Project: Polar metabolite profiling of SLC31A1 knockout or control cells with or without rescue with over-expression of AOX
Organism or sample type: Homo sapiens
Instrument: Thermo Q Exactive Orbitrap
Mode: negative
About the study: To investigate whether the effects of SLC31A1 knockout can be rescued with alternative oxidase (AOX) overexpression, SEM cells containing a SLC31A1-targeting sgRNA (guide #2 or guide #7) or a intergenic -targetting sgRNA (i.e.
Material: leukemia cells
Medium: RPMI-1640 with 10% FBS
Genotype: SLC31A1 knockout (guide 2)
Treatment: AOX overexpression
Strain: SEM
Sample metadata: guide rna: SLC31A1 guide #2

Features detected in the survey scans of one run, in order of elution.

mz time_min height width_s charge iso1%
571.000 8.85 6.0e5 9 - -
72.993 8.85 5.5e5 10 - -
440.106 8.85 5.1e5 7 - -
98.967 8.85 4.6e5 9 - -
572.002 8.85 4.0e5 4 - -
234.992 8.85 3.9e5 4 1 3
231.051 8.85 3.6e5 4 - -
337.059 8.85 3.3e5 4 - -
349.078 8.85 2.8e5 4 - -
467.107 8.87 2.0e5 16 - -
83.014 8.87 1.1e6 16 - -
523.093 8.87 5.8e5 10 - -
273.025 8.87 3.3e5 4 - -
157.014 8.90 1.0e6 25 - -
389.013 8.90 5.7e5 24 1 7
130.015 8.90 5.4e5 9 - -
565.037 8.90 3.6e5 4 - -
351.022 8.92 2.0e5 16 - -
351.103 8.92 1.7e5 22 - -
524.095 8.92 1.2e5 13 - -
544.070 8.92 8.1e4 15 - -
264.073 8.92 8.1e5 9 - -
365.037 8.92 7.1e5 13 - -
95.014 8.92 5.9e5 19 - -
274.057 8.92 3.1e5 4 - -
319.048 8.92 2.7e5 4 - -
447.058 8.92 2.5e5 4 - -
339.960 8.94 7.4e4 18 - -
454.157 8.94 7.0e4 16 - -
83.014 8.95 1.3e6 25 - -
253.003 8.95 7.6e5 15 - -
103.004 8.95 7.3e5 33 - -
272.089 8.95 5.0e5 64 - -
347.061 8.95 4.5e5 10 - -
347.026 8.95 2.8e5 6 - -
396.087 8.95 2.7e5 7 - -
397.964 8.95 2.7e5 4 - -
411.079 8.95 2.7e5 4 - -
131.035 8.97 1.2e6 33 - -
175.315 8.97 9.7e5 18 - -
410.103 8.97 8.6e5 36 - -
423.079 8.97 7.4e5 14 - -
175.966 8.97 6.5e5 16 - -
88.012 8.97 4.6e5 13 - -
395.084 8.97 3.4e5 16 - -
354.065 8.97 2.8e5 15 - -
376.006 8.99 9.4e4 22 - -
361.048 9.00 5.2e5 25 1 5
337.077 9.00 3.4e5 12 - -
549.058 9.00 3.1e5 16 - -
334.077 9.02 5.6e5 41 - -
98.967 9.02 3.3e5 6 - -
333.069 9.02 2.8e5 7 - -
540.054 9.02 2.3e5 16 - -
379.089 9.05 7.1e5 20 - -
117.008 9.05 5.5e5 10 - -
507.080 9.05 4.2e5 17 - -
662.104 9.05 4.1e5 15 1 27
371.084 9.05 3.6e5 7 1 7
231.051 9.05 2.7e5 4 - -
363.093 9.05 2.2e5 4 - -
175.008 9.07 1.1e6 6 - -
301.057 9.07 3.8e5 12 - -
463.110 9.07 2.2e5 6 - -
355.052 9.07 1.7e5 4 - -
261.073 9.09 5.2e5 9 1 5
374.042 9.10 8.9e5 43 - -
176.020 9.10 7.4e5 7 - -
345.058 9.10 6.7e5 18 - -
181.992 9.10 4.7e5 27 - -
441.090 9.10 4.5e5 18 - -
379.069 9.10 4.0e5 9 - -
425.095 9.10 3.8e5 34 - -
381.068 9.10 3.7e5 10 - -
574.036 9.10 2.4e5 7 1 15
309.083 9.10 2.0e5 6 - -
551.068 9.10 1.9e5 4 - -
285.025 9.10 1.8e5 4 - -
229.977 9.12 1.4e6 8 1 2
175.045 9.12 6.4e5 6 - -
169.015 9.12 5.8e5 25 - -
175.053 9.12 5.7e5 10 - -
137.025 9.12 3.9e5 39 - -
309.019 9.12 3.8e5 13 - -
149.046 9.12 3.0e5 9 - -
462.078 9.12 2.5e5 21 - -
291.084 9.12 2.3e5 4 - -
257.031 9.12 2.2e5 4 - -
424.082 9.12 1.9e5 4 - -
431.064 9.12 1.8e5 6 - -
427.050 9.12 1.5e5 4 - -
281.052 9.12 1.4e5 4 - -
278.060 9.14 1.0e6 36 - -
175.008 9.14 7.1e5 6 - -
188.056 9.14 5.4e5 10 - -
573.033 9.14 5.3e5 13 - -
113.036 9.14 3.8e5 10 - -
309.047 9.14 3.2e5 30 1 7
458.040 9.14 2.4e5 13 - -
407.064 9.14 2.1e5 4 - -
